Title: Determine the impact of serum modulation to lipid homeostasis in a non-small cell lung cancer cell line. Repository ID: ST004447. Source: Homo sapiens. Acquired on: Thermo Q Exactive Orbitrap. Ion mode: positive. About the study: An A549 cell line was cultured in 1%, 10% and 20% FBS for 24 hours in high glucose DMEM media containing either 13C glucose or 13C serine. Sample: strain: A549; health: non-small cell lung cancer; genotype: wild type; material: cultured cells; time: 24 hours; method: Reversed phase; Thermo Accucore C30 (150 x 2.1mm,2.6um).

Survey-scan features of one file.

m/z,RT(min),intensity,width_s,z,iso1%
342.112,31.41,8.0e4,22,-,-
437.221,31.41,7.4e4,79,-,-
998.287,31.41,6.5e4,8,-,-
462.352,31.41,6.0e4,6,-,-
343.208,31.45,6.5e4,9,-,-
649.631,31.45,7.2e4,5,-,-
565.353,31.45,6.2e4,18,-,-
391.283,31.46,8.1e4,585,-,-
429.372,31.46,6.4e4,5,-,-
267.174,31.46,6.2e4,5,-,-
1207.218,31.46,6.0e4,6,-,-
391.108,31.49,6.6e4,31,-,-
1281.350,31.49,6.4e4,8,-,-
251.185,31.50,6.5e4,66,-,-
1356.321,31.51,8.1e4,6,-,-
499.366,31.52,1.0e5,751,-,-
595.164,31.52,7.3e4,31,-,-
416.126,31.52,6.2e4,18,-,-
447.116,31.53,7.8e4,244,-,-
342.112,31.53,6.4e4,5,-,-
607.456,31.54,6.1e4,17,-,-
910.257,31.55,8.2e4,145,-,-
557.409,31.57,1.0e5,153,-,-
438.306,31.57,9.6e4,567,-,-
430.087,31.57,6.7e4,12,-,-
330.209,31.57,6.5e4,41,-,-
623.616,31.57,6.1e4,13,-,-
614.178,31.58,6.5e4,11,-,-
824.770,31.59,7.0e4,20,-,-
390.222,31.59,6.6e4,11,-,-
887.155,31.59,6.5e4,5,-,-
284.073,31.59,6.1e4,6,-,-
541.793,31.60,6.5e4,23,-,-
362.211,31.62,7.0e4,14,-,-
578.437,31.63,7.4e4,63,-,-
511.490,31.64,2.6e5,370,-,-
497.259,31.65,1.1e5,285,-,-
299.079,31.65,1.1e5,264,-,-
520.395,31.65,8.7e4,16,-,-
249.184,31.66,9.9e4,643,-,-
521.326,31.66,7.6e4,4,-,-
342.111,31.66,6.1e4,3,-,-
491.373,31.68,7.8e4,37,-,-
670.241,31.69,1.1e5,822,-,-
521.117,31.69,6.1e4,10,-,-
342.107,31.70,1.8e5,635,-,-
287.163,31.70,7.2e4,31,-,-
984.274,31.71,7.6e4,16,-,-
237.116,31.71,6.9e4,45,-,-
499.313,31.72,7.9e4,15,-,-
673.492,31.72,6.6e4,36,-,-
566.541,31.72,6.1e4,3,-,-
1122.275,31.73,9.3e4,340,-,-
1356.324,31.73,8.7e4,9,-,-
259.169,31.73,6.2e4,7,-,-
343.136,31.75,9.0e4,123,-,-
541.793,31.75,6.9e4,6,-,-
587.366,31.76,8.8e4,16,-,-
686.181,31.76,7.4e4,13,-,-
432.280,31.76,6.1e4,8,-,-
299.200,31.76,2.1e5,618,-,-
367.268,31.76,1.3e5,855,-,-
614.446,31.77,2.6e5,912,-,-
310.143,31.77,1.7e5,539,-,-
363.252,31.77,7.7e4,146,-,-
788.478,31.77,6.8e4,15,-,-
476.307,31.77,6.0e4,4,-,-
525.274,31.78,2.2e5,858,-,-
371.162,31.78,1.7e5,709,-,-
926.268,31.78,6.0e4,7,-,-
617.466,31.79,2.5e5,1003,-,-
567.554,31.80,1.2e5,278,-,-
607.456,31.80,8.8e4,35,-,-
705.212,31.80,6.1e4,6,-,-
366.285,31.81,6.3e4,15,-,-
235.119,31.82,2.0e5,614,-,-
948.968,31.82,8.6e4,9,-,-
540.525,31.82,7.0e4,9,-,-
635.577,31.82,6.7e4,33,-,-
318.191,31.82,6.2e4,11,-,-
390.222,31.82,6.1e4,7,-,-
417.729,31.83,2.1e5,831,-,-
572.326,31.83,2.0e5,889,1,26
230.247,31.83,6.6e4,173,-,-
429.372,31.83,6.1e4,22,-,-
464.130,31.85,8.7e4,45,-,-
565.353,31.85,6.8e4,24,-,-
781.214,31.85,6.0e4,11,-,-
506.349,31.85,6.0e4,11,-,-
297.184,31.86,1.0e5,480,-,-
906.671,31.86,9.5e4,253,-,-
227.022,31.87,1.6e5,632,-,-
349.180,31.87,6.0e4,9,-,-
549.415,31.90,9.4e4,158,-,-
441.325,31.90,6.9e4,21,-,-
1356.321,31.90,6.5e4,6,-,-
332.221,31.91,6.7e4,55,-,-
498.469,31.92,8.3e4,171,-,-
999.288,31.92,7.0e4,20,-,-
401.075,31.92,6.7e4,124,-,-
524.455,31.94,6.3e4,20,-,-
426.306,31.95,7.3e4,93,-,-
485.112,31.96,6.4e4,37,-,-
390.222,31.96,6.2e4,8,-,-
219.195,31.97,1.3e5,743,-,-
788.479,31.97,7.0e4,6,-,-
300.289,31.97,6.0e4,5,-,-
497.438,31.99,6.3e4,23,-,-
343.208,31.99,6.0e4,21,-,-
849.633,32.00,7.1e4,17,-,-
227.039,32.00,6.7e4,15,-,-
892.540,32.02,7.5e4,26,-,-
566.541,32.02,6.6e4,25,-,-
330.209,32.02,6.3e4,35,-,-
464.130,32.03,6.5e4,12,-,-
998.287,32.03,6.2e4,35,-,-
1379.328,32.04,6.1e4,10,-,-
298.081,32.05,1.4e5,655,-,-
343.105,32.05,1.3e5,739,-,-
1058.294,32.05,6.7e4,3,-,-
318.191,32.05,6.3e4,10,-,-
1354.370,32.06,1.1e5,19,-,-
896.296,32.07,8.4e4,159,-,-
449.432,32.07,8.0e4,256,-,-
541.793,32.08,7.3e4,51,-,-
528.373,32.09,6.5e4,33,-,-
430.087,32.09,6.4e4,14,-,-
530.311,32.10,1.1e5,560,-,-
533.528,32.10,6.3e4,24,-,-
746.519,32.11,6.9e4,17,-,-
347.169,32.12,6.1e4,12,-,-
999.287,32.14,6.6e4,6,-,-
317.211,32.14,6.5e4,8,-,-
447.116,32.14,6.5e4,12,-,-
586.416,32.14,6.4e4,9,-,-
390.222,32.15,7.2e4,26,-,-
540.526,32.15,6.1e4,16,-,-
602.333,32.20,6.8e4,7,-,-
1281.350,32.24,6.6e4,6,-,-
342.112,32.25,7.0e4,19,-,-
595.164,32.25,6.4e4,3,-,-
418.230,32.25,6.4e4,10,-,-
1072.305,32.25,6.1e4,5,-,-
253.158,32.26,6.9e4,117,-,-
658.653,32.26,6.8e4,20,-,-
686.182,32.26,6.0e4,8,-,-
330.209,32.27,7.1e4,10,-,-
467.428,32.27,6.4e4,23,-,-
265.158,32.27,6.4e4,6,-,-
495.458,32.27,6.3e4,47,-,-
464.130,32.27,6.2e4,5,-,-
543.339,32.28,6.9e4,23,-,-
1315.319,32.29,7.6e4,8,-,-
523.204,32.29,6.3e4,9,-,-
251.179,32.29,6.0e4,6,-,-
453.238,32.31,9.1e4,153,-,-
1335.237,32.31,6.1e4,5,-,-
607.456,32.32,6.5e4,9,-,-
255.174,32.33,8.0e4,579,-,-
491.373,32.33,7.1e4,46,-,-
521.326,32.33,6.3e4,9,-,-
635.577,32.33,6.2e4,9,-,-
464.130,32.34,7.3e4,39,-,-
285.009,32.35,6.2e4,26,-,-
343.131,32.35,6.1e4,8,-,-
565.353,32.36,6.7e4,20,-,-
602.333,32.36,6.6e4,5,-,-
557.174,32.36,6.1e4,15,-,-
329.210,32.37,1.4e5,696,-,-
343.208,32.37,6.7e4,10,-,-
391.108,32.37,6.5e4,24,-,-
575.560,32.38,7.0e4,22,-,-
441.325,32.39,8.0e4,15,-,-
1058.294,32.39,6.8e4,11,-,-
596.378,32.41,6.7e4,91,-,-
552.485,32.44,8.9e4,161,-,-
298.346,32.44,6.5e4,75,-,-
330.209,32.45,6.4e4,5,-,-
540.525,32.45,6.0e4,14,-,-
249.133,32.46,1.7e5,862,-,-
332.221,32.47,6.0e4,28,-,-
1356.322,32.48,7.3e4,28,-,-
746.520,32.49,8.2e4,85,-,-
469.167,32.49,6.6e4,48,-,-
849.633,32.50,7.2e4,32,-,-
998.286,32.51,6.8e4,22,1,90
286.188,32.51,6.6e4,7,-,-
716.435,32.51,6.5e4,20,-,-
465.127,32.52,7.5e4,109,-,-
382.206,32.52,6.4e4,31,-,-
304.299,32.53,8.3e4,609,-,-
499.313,32.53,6.2e4,6,-,-
305.211,32.55,6.6e4,6,-,-
1354.370,32.58,8.4e4,51,-,-
528.373,32.59,6.4e4,27,-,-
673.492,32.59,6.0e4,21,-,-
362.211,32.60,6.3e4,12,-,-
623.616,32.62,6.3e4,4,-,-
360.362,32.64,1.1e5,524,-,-
288.195,32.64,7.0e4,30,-,-
